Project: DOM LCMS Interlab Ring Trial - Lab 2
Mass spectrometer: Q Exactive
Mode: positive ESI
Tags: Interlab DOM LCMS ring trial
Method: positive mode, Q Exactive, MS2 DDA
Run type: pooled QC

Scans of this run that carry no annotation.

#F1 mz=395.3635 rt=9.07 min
x <- c(69.0447, 69.0699, 81.0700, 83.0857, 95.0163, 95.0857, 97.1016, 99.0806, 107.0857, 109.1015, 111.1171, 121.1012, 123.0806, 123.1169, 125.0961, 135.1171, 137.1318, 143.0633, 145.0429, 147.1166, 149.1324, 163.1482, 180.1748, 197.2011, 198.1852, 377.3048, 377.3523, 395.3613)
height <- c(87, 34, 37, 37, 15, 51, 25, 16, 29, 61, 14, 32, 30, 39, 14, 17, 15, 16, 21, 14, 16, 23, 28, 441, 32, 15, 324, 999)

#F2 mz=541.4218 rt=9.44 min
x <- c(59.0606, 69.0447, 153.1385, 171.0138, 211.1260, 239.1134, 321.3266, 379.3137, 523.4099, 541.4196)
height <- c(38, 361, 22, 97, 145, 23, 63, 328, 999, 706)

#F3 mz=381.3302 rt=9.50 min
x <- c(69.0447, 95.0858, 109.1015, 113.0167, 129.0479, 131.0271, 145.0428, 147.0220, 347.2876, 363.3197, 365.2982, 381.3295)
height <- c(7, 5, 6, 6, 147, 23, 147, 6, 18, 67, 33, 999)

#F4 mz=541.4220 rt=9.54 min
x <- c(59.0606, 69.0448, 153.1387, 155.0191, 171.0139, 211.1261, 321.3267, 379.3138, 523.4101, 541.4204)
height <- c(34, 370, 21, 20, 107, 156, 58, 315, 999, 636)

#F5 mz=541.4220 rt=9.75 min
x <- c(59.0606, 69.0447, 153.1386, 155.0191, 171.0138, 211.1260, 239.1131, 321.3263, 379.3136, 523.3468, 523.4099, 541.4198)
height <- c(31, 433, 30, 28, 116, 225, 21, 31, 260, 23, 999, 511)

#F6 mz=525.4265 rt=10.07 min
x <- c(59.0605, 69.0447, 155.0190, 171.0138, 271.1292, 439.3159, 507.4150, 509.3943, 525.4255)
height <- c(23, 129, 21, 94, 112, 70, 798, 132, 999)

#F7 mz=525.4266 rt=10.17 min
x <- c(59.0605, 69.0447, 155.0191, 171.0139, 271.1293, 439.3164, 507.4150, 509.3942, 525.4252)
height <- c(18, 130, 22, 93, 99, 73, 809, 137, 999)

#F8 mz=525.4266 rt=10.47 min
x <- c(69.0447, 155.0190, 171.0139, 271.1293, 439.3163, 507.4151, 509.3944, 525.4260)
height <- c(134, 26, 93, 105, 72, 794, 138, 999)

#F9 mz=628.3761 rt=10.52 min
x <- c(57.0712, 59.0617, 69.0460, 69.0712, 81.0715, 83.0871, 89.0614, 95.0873, 109.1032, 113.0616, 121.1031, 123.0823, 123.1188, 133.0877, 134.0619, 136.0392, 211.0273, 212.0271, 225.0433, 226.0436, 227.0223, 228.0227, 248.1646, 293.1421, 294.1428, 404.1238, 516.2487, 628.3676)
height <- c(19, 35, 68, 26, 29, 25, 30, 47, 55, 19, 25, 30, 33, 28, 118, 232, 36, 20, 50, 33, 62, 35, 39, 22, 23, 397, 316, 999)

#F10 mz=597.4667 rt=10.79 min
x <- c(59.0592, 59.0625, 69.0432, 69.0474, 85.0744, 95.0839, 109.0994, 123.0783, 123.1147, 171.0113, 209.0479, 343.1691, 507.4152, 511.3548, 581.4348, 597.4700)
height <- c(91, 55, 131, 54, 40, 27, 35, 23, 23, 91, 36, 89, 999, 40, 110, 460)

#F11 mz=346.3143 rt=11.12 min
x <- c(71.0855, 77.0054, 81.0700, 83.0856, 94.0320, 95.0161, 95.0859, 113.0266, 118.0320, 123.0805, 147.0836, 328.3019, 329.2875, 346.3119)
height <- c(41, 105, 25, 23, 27, 999, 22, 51, 254, 30, 27, 42, 80, 828)

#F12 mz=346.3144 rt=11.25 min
x <- c(59.0609, 69.0699, 71.0858, 77.0054, 94.0324, 95.0162, 95.0860, 97.0651, 97.1017, 113.0268, 113.0602, 118.0321, 169.0854, 311.1497, 328.3018, 329.2876, 346.3133)
height <- c(34, 22, 30, 62, 24, 999, 31, 26, 27, 93, 23, 306, 27, 21, 50, 114, 977)

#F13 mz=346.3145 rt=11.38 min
x <- c(59.0605, 71.0856, 77.0054, 94.0323, 95.0162, 95.0859, 97.0653, 109.1019, 111.0445, 111.0807, 113.0268, 113.0598, 118.0321, 123.0811, 169.0862, 311.2766, 328.3016, 329.2883, 346.3123)
height <- c(25, 39, 81, 24, 999, 27, 23, 21, 20, 21, 112, 21, 278, 23, 22, 23, 47, 93, 892)

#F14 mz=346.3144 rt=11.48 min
x <- c(59.0607, 71.0858, 77.0054, 81.0704, 95.0162, 95.0861, 97.0654, 113.0269, 113.0603, 118.0320, 169.0864, 311.2794, 328.3070, 329.2873, 346.3133)
height <- c(20, 35, 82, 24, 999, 25, 24, 75, 20, 265, 24, 20, 51, 89, 889)

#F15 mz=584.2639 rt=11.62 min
x <- c(211.0865, 213.1021, 224.1073, 227.1181, 269.1046, 271.1076, 271.1436, 285.1234, 286.1313, 297.1240, 299.1391, 511.2332, 569.2388, 584.2623)
height <- c(42, 27, 24, 81, 45, 58, 29, 24, 428, 23, 999, 22, 30, 193)

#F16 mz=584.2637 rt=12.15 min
x <- c(57.0701, 69.0699, 83.0855, 89.0598, 95.0858, 97.1015, 109.1015, 123.0806, 123.1169, 133.0860, 211.0866, 213.1012, 224.1069, 227.1183, 269.1047, 271.1079, 271.1440, 285.1235, 286.1313, 297.1242, 299.1392, 511.2350, 569.2386, 584.2619)
height <- c(25, 37, 21, 49, 29, 21, 38, 32, 24, 23, 38, 22, 22, 82, 40, 52, 21, 25, 407, 23, 999, 26, 28, 220)

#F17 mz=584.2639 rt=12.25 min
x <- c(57.0701, 59.0606, 69.0699, 71.0854, 81.0700, 83.0856, 89.0599, 95.0858, 97.0652, 99.0444, 109.1016, 123.0808, 123.1169, 133.0859, 211.0864, 224.1081, 227.1182, 269.1046, 271.1079, 271.1440, 285.1235, 286.1314, 297.1248, 299.1393, 371.2277, 511.2349, 569.2397, 584.2625)
height <- c(31, 25, 42, 22, 25, 29, 67, 46, 32, 27, 42, 42, 24, 47, 48, 23, 93, 40, 46, 31, 30, 433, 25, 999, 23, 28, 21, 235)

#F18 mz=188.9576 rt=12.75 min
x <- c(106.9048, 147.9310, 165.9415, 188.9574)
height <- c(999, 548, 241, 107)

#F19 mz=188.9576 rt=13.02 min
x <- c(106.9047, 147.9310, 165.9415, 188.9573)
height <- c(999, 514, 244, 114)

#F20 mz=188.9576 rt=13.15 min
x <- c(106.9047, 147.9310, 165.9415, 188.9573)
height <- c(999, 480, 246, 121)

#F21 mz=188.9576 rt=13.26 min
x <- c(106.9048, 147.9310, 165.9415, 188.9574)
height <- c(999, 498, 217, 95)

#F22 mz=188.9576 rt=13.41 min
x <- c(106.9048, 147.9310, 165.9415, 188.9574)
height <- c(999, 548, 239, 103)

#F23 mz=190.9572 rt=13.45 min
x <- c(108.9044, 149.9306, 167.9411, 190.9570)
height <- c(999, 479, 286, 143)

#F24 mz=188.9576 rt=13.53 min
x <- c(106.9047, 147.9310, 165.9415, 188.9573)
height <- c(999, 529, 252, 109)

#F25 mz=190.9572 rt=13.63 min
x <- c(108.9044, 149.9307, 167.9412, 190.9570)
height <- c(999, 480, 250, 121)

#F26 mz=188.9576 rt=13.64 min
x <- c(106.9048, 147.9310, 165.9415, 188.9574)
height <- c(999, 504, 233, 104)

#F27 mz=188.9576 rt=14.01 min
x <- c(106.9049, 147.9312, 165.9417, 188.9576)
height <- c(999, 477, 303, 76)

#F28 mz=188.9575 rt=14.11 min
x <- c(106.9048, 147.9311, 165.9417, 188.9575)
height <- c(999, 476, 291, 53)

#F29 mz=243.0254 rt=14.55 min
x <- c(57.0701, 69.0699, 75.0030, 75.0208, 81.0701, 89.0364, 95.0857, 109.1013, 121.0086, 123.0242, 123.1170, 136.9725, 152.9805, 154.9962, 178.9963, 189.1633, 197.0197, 243.0255)
height <- c(24, 24, 93, 361, 42, 27, 44, 36, 771, 453, 22, 20, 999, 88, 47, 20, 113, 429)

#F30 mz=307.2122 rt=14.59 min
x <- c(57.0701, 59.0493, 153.0034, 155.0192, 171.0139, 221.1020, 223.1183, 237.9090, 239.1131, 255.8834, 307.2123)
height <- c(22, 52, 69, 198, 999, 32, 171, 25, 369, 20, 327)
